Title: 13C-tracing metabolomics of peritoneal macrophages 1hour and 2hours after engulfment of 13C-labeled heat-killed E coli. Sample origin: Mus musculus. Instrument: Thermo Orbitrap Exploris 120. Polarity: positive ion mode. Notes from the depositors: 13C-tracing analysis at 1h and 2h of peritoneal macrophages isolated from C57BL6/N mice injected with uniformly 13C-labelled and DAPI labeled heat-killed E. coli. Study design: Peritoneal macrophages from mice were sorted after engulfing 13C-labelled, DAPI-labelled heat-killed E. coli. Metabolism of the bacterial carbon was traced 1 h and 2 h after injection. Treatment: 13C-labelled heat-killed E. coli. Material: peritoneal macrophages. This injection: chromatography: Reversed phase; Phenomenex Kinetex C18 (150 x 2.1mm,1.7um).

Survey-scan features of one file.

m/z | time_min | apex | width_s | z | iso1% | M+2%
680.926 | 1.70 | 3.4e5 | 1 | - | - | -
681.356 | 1.70 | 3.2e5 | 1 | - | - | -
794.246 | 1.70 | 3.2e5 | 1 | 3 | 110 | -
621.444 | 1.70 | 2.6e5 | 1 | - | - | -
709.648 | 1.70 | 2.5e5 | 1 | 1 | 30 | -
710.508 | 1.70 | 2.4e5 | 1 | - | - | -
827.755 | 1.70 | 2.3e5 | 1 | - | - | -
679.497 | 1.70 | 2.3e5 | 1 | - | - | -
621.569 | 1.70 | 2.1e5 | 1 | - | - | -
594.310 | 1.70 | 2.1e5 | 1 | - | - | -
770.734 | 1.70 | 2.1e5 | 1 | - | - | -
678.781 | 1.70 | 2.1e5 | 1 | 1 | 34 | 68
621.193 | 1.70 | 2.0e5 | 1 | 2 | 54 | -
594.184 | 1.70 | 1.8e5 | 1 | - | - | -
791.743 | 1.70 | 1.7e5 | 1 | 1 | 60 | -
594.435 | 1.70 | 1.7e5 | 1 | - | - | -
681.499 | 1.70 | 1.6e5 | 1 | - | - | -
770.567 | 1.70 | 1.6e5 | 1 | 3 | 154 | -
679.640 | 1.70 | 1.5e5 | 1 | - | - | -
596.061 | 1.70 | 1.5e5 | 1 | - | - | -
595.936 | 1.70 | 1.3e5 | 1 | - | - | -
596.187 | 1.70 | 1.3e5 | 1 | - | - | -
794.079 | 1.70 | 1.2e5 | 1 | - | - | -
681.642 | 1.70 | 1.1e5 | 1 | - | - | -
677.496 | 1.70 | 1.0e5 | 1 | - | - | -
217.105 | 1.70 | 8.5e4 | 2 | - | - | -
195.123 | 1.70 | 8.3e4 | 2 | - | - | -
621.068 | 1.70 | 7.2e4 | 1 | - | - | -
263.684 | 1.70 | 7.2e4 | 1 | - | - | -
596.312 | 1.70 | 6.8e4 | 1 | - | - | -
953.095 | 1.70 | 6.7e4 | 1 | - | - | -
232.154 | 1.70 | 1.1e5 | 2 | - | - | -
716.655 | 1.70 | 7.6e4 | 1 | - | - | -
950.693 | 1.70 | 7.0e4 | 1 | - | - | -
716.225 | 1.70 | 4.8e4 | 1 | - | - | -
705.943 | 1.70 | 4.7e4 | 1 | - | - | -
298.097 | 1.70 | 8.9e4 | 1 | - | - | -
835.595 | 1.70 | 7.4e4 | 1 | - | - | -
835.763 | 1.70 | 6.4e4 | 1 | - | - | -
716.512 | 1.70 | 6.3e4 | 1 | - | - | -
293.191 | 1.70 | 5.7e4 | 2 | - | - | -
705.343 | 1.70 | 5.0e4 | 1 | - | - | -
192.138 | 1.70 | 4.8e4 | 2 | - | - | -
280.129 | 1.71 | 7.2e5 | 1 | 1 | 12 | -
253.118 | 1.71 | 3.1e5 | 1 | - | - | -
229.155 | 1.71 | 1.4e5 | 2 | - | - | -
587.954 | 1.71 | 5.0e4 | 1 | - | - | -
239.149 | 1.71 | 3.1e5 | 1 | - | - | -
261.131 | 1.71 | 1.1e5 | 1 | - | - | -
223.108 | 1.71 | 1.1e5 | 1 | - | - | -
292.192 | 1.71 | 9.3e4 | 1 | - | - | -
146.118 | 1.71 | 7.3e4 | 1 | - | - | -
256.175 | 1.71 | 7.0e4 | 1 | - | - | -
112.520 | 1.71 | 6.1e4 | 4 | - | - | -
276.180 | 1.71 | 6.0e4 | 1 | - | - | -
188.071 | 1.72 | 9.7e5 | 1 | 1 | 9 | -
294.861 | 1.72 | 4.4e5 | 1 | 3 | 55 | -
237.123 | 1.72 | 2.2e5 | 1 | - | - | -
267.134 | 1.72 | 2.1e5 | 1 | - | - | -
441.788 | 1.72 | 1.7e5 | 1 | 2 | 55 | -
275.110 | 1.72 | 7.1e4 | 1 | - | - | -
281.113 | 1.72 | 6.9e4 | 1 | - | - | -
281.185 | 1.72 | 6.4e4 | 1 | - | - | -
292.443 | 1.72 | 5.8e4 | 1 | - | - | -
661.338 | 1.72 | 5.2e4 | 1 | - | - | -
263.143 | 1.72 | 4.2e4 | 2 | - | - | -
581.813 | 1.72 | 4.2e4 | 1 | - | - | -
551.450 | 1.72 | 4.0e4 | 1 | - | - | -
280.186 | 1.72 | 1.3e5 | 1 | 3 | 41 | -
99.081 | 1.72 | 8.0e4 | 2 | - | - | -
295.129 | 1.72 | 7.4e4 | 1 | - | - | -
556.800 | 1.72 | 4.5e4 | 1 | - | - | -
231.170 | 1.73 | 4.3e5 | 2 | 1 | 13 | -
300.200 | 1.73 | 2.9e5 | 2 | 2 | 35 | -
283.175 | 1.73 | 2.5e5 | 1 | - | - | -
305.157 | 1.73 | 1.1e5 | 1 | - | - | -
271.845 | 1.73 | 8.7e4 | 1 | 3 | 60 | -
98.514 | 1.73 | 5.3e4 | 5 | - | - | -
599.391 | 1.73 | 4.9e4 | 1 | - | - | -
269.095 | 1.73 | 3.5e5 | 1 | - | - | -
314.181 | 1.73 | 8.6e4 | 1 | - | - | -
229.137 | 1.73 | 6.4e4 | 2 | - | - | -
115.076 | 1.73 | 5.7e4 | 4 | - | - | -
319.136 | 1.73 | 4.8e4 | 1 | - | - | -
713.370 | 1.74 | 6.8e5 | 1 | - | - | -
344.228 | 1.74 | 5.2e5 | 1 | 1 | 14 | -
713.203 | 1.74 | 4.8e5 | 1 | 3 | 116 | -
713.705 | 1.74 | 3.9e5 | 1 | - | - | -
713.036 | 1.74 | 2.5e5 | 1 | 1 | 39 | -
856.043 | 1.74 | 2.1e5 | 1 | - | - | -
855.642 | 1.74 | 2.0e5 | 1 | - | - | -
611.461 | 1.74 | 1.4e5 | 1 | - | - | -
370.126 | 1.74 | 1.3e5 | 1 | - | - | -
327.201 | 1.74 | 1.3e5 | 1 | - | - | -
295.165 | 1.74 | 9.6e4 | 3 | - | - | -
157.084 | 1.74 | 8.3e4 | 2 | - | - | -
135.102 | 1.74 | 8.1e4 | 1 | - | - | -
183.099 | 1.74 | 5.4e4 | 2 | - | - | -
98.515 | 1.74 | 4.0e4 | 2 | - | - | -
830.225 | 1.74 | 4.7e5 | 1 | - | - | -
830.023 | 1.74 | 3.5e5 | 1 | - | - | -
830.625 | 1.74 | 2.4e5 | 1 | - | - | -
855.843 | 1.74 | 2.1e5 | 1 | - | - | -
265.155 | 1.74 | 1.9e5 | 2 | - | - | -
829.823 | 1.74 | 1.8e5 | 1 | 1 | 53 | -
611.747 | 1.74 | 1.6e5 | 1 | - | - | -
611.604 | 1.74 | 1.5e5 | 1 | - | - | -
856.244 | 1.74 | 1.3e5 | 1 | - | - | -
358.207 | 1.74 | 1.2e5 | 1 | - | - | -
611.891 | 1.74 | 1.1e5 | 1 | - | - | -
611.317 | 1.74 | 7.5e4 | 1 | - | - | -
349.183 | 1.74 | 6.7e4 | 1 | - | - | -
856.445 | 1.74 | 6.5e4 | 1 | - | - | -
855.441 | 1.74 | 5.9e4 | 1 | - | - | -
692.021 | 1.75 | 6.3e5 | 1 | - | - | -
691.854 | 1.75 | 5.6e5 | 1 | 3 | 85 | -
388.254 | 1.75 | 4.1e5 | 1 | 1 | 17 | -
830.425 | 1.75 | 3.5e5 | 1 | - | - | -
692.355 | 1.75 | 3.2e5 | 1 | - | - | -
691.687 | 1.75 | 2.4e5 | 1 | 1 | 21 | -
332.872 | 1.75 | 1.6e5 | 1 | 3 | 53 | -
690.360 | 1.75 | 1.5e5 | 1 | - | - | -
690.159 | 1.75 | 1.5e5 | 1 | - | - | -
707.377 | 1.75 | 9.7e4 | 1 | - | - | -
316.212 | 1.75 | 4.8e4 | 2 | - | - | -
172.991 | 1.75 | 4.1e4 | 2 | - | - | -
245.186 | 1.75 | 5.4e5 | 2 | 1 | 11 | -
416.250 | 1.75 | 1.5e5 | 1 | - | - | -
808.999 | 1.75 | 1.2e5 | 1 | - | - | -
544.537 | 1.75 | 1.1e5 | 1 | - | - | -
846.015 | 1.75 | 9.3e4 | 1 | - | - | -
809.199 | 1.75 | 9.2e4 | 1 | - | - | -
402.233 | 1.75 | 9.1e4 | 1 | - | - | -
246.170 | 1.75 | 8.4e4 | 1 | - | - | -
846.215 | 1.75 | 8.3e4 | 1 | - | - | -
845.814 | 1.75 | 7.8e4 | 1 | - | - | -
808.797 | 1.75 | 7.6e4 | 1 | - | - | -
382.126 | 1.75 | 7.4e4 | 1 | - | - | -
329.150 | 1.75 | 7.3e4 | 1 | - | - | -
565.902 | 1.75 | 7.3e4 | 1 | - | - | -
544.287 | 1.75 | 7.2e4 | 1 | - | - | -
707.628 | 1.75 | 6.3e4 | 1 | - | - | -
242.035 | 1.75 | 5.7e4 | 4 | - | - | -
225.110 | 1.75 | 5.6e4 | 3 | - | - | -
848.818 | 1.75 | 4.9e4 | 1 | - | - | -
432.280 | 1.75 | 3.2e5 | 1 | - | - | -
675.353 | 1.75 | 1.5e5 | 1 | - | - | -
476.307 | 1.76 | 2.4e5 | 1 | - | - | -
420.727 | 1.76 | 1.4e5 | 1 | - | - | -
668.934 | 1.76 | 1.0e5 | 1 | - | - | -
675.103 | 1.76 | 1.0e5 | 1 | 2 | 121 | -
202.043 | 1.76 | 9.3e4 | 2 | - | - | -
446.260 | 1.76 | 8.3e4 | 1 | - | - | -
107.020 | 1.76 | 4.3e4 | 7 | - | - | -
130.159 | 1.76 | 9.5e5 | 2 | 1 | 9 | -
357.215 | 1.76 | 2.5e5 | 1 | - | - | -
520.333 | 1.76 | 1.8e5 | 1 | - | - | -
227.125 | 1.76 | 5.8e4 | 3 | - | - | -
94.546 | 1.76 | 4.5e4 | 2 | - | - | -
279.170 | 1.77 | 5.0e5 | 1 | - | - | -
846.617 | 1.77 | 1.3e5 | 2 | - | - | -
90.007 | 1.77 | 9.8e4 | 8 | - | - | -
85.084 | 1.77 | 8.6e4 | 6 | - | - | -
173.154 | 1.77 | 8.2e4 | 1 | - | - | -
176.143 | 1.78 | 5.0e5 | 3 | - | - | -
90.009 | 1.78 | 2.6e5 | 9 | - | - | -
253.141 | 1.78 | 1.9e5 | 2 | - | - | -
459.257 | 1.78 | 1.7e5 | 2 | - | - | -
847.927 | 1.78 | 1.3e5 | 1 | - | - | -
213.148 | 1.78 | 1.2e5 | 3 | - | - | -
848.012 | 1.78 | 9.8e4 | 1 | - | - | -
99.011 | 1.78 | 9.1e4 | 7 | - | - | -
178.159 | 1.78 | 8.9e4 | 3 | - | - | -
747.135 | 1.78 | 7.1e4 | 2 | - | - | -
171.138 | 1.78 | 1.0e6 | 2 | 1 | 11 | -
189.148 | 1.78 | 6.9e5 | 2 | 1 | 11 | -
211.130 | 1.78 | 5.9e5 | 2 | - | - | -
547.781 | 1.78 | 3.2e5 | 1 | 2 | 57 | -
215.125 | 1.78 | 1.7e5 | 1 | - | - | -
153.127 | 1.78 | 9.4e4 | 2 | - | - | -
304.212 | 1.78 | 9.1e4 | 1 | - | - | -
782.627 | 1.78 | 7.3e4 | 2 | - | - | -
99.014 | 1.79 | 6.4e5 | 15 | - | - | -
260.186 | 1.79 | 2.2e5 | 1 | - | - | -
782.857 | 1.79 | 1.6e5 | 2 | - | - | -
180.065 | 1.79 | 1.4e5 | 1 | - | - | -
848.094 | 1.79 | 1.3e5 | 2 | - | - | -
734.885 | 1.79 | 8.6e4 | 1 | - | - | -
76.039 | 1.79 | 8.5e4 | 8 | - | - | -
195.138 | 1.79 | 6.0e4 | 2 | - | - | -
171.099 | 1.79 | 3.1e5 | 2 | - | - | -
239.175 | 1.79 | 2.3e5 | 3 | - | - | -
782.780 | 1.79 | 2.1e5 | 2 | - | - | -
355.064 | 1.79 | 1.4e5 | 1 | - | - | -
924.922 | 1.79 | 1.2e5 | 1 | - | - | -
113.096 | 1.79 | 2.1e5 | 1 | - | - | -
155.993 | 1.79 | 9.8e4 | 4 | - | - | -
782.702 | 1.79 | 9.8e4 | 2 | - | - | -
437.275 | 1.79 | 6.4e4 | 1 | - | - | -
139.963 | 1.79 | 6.4e4 | 9 | - | - | -
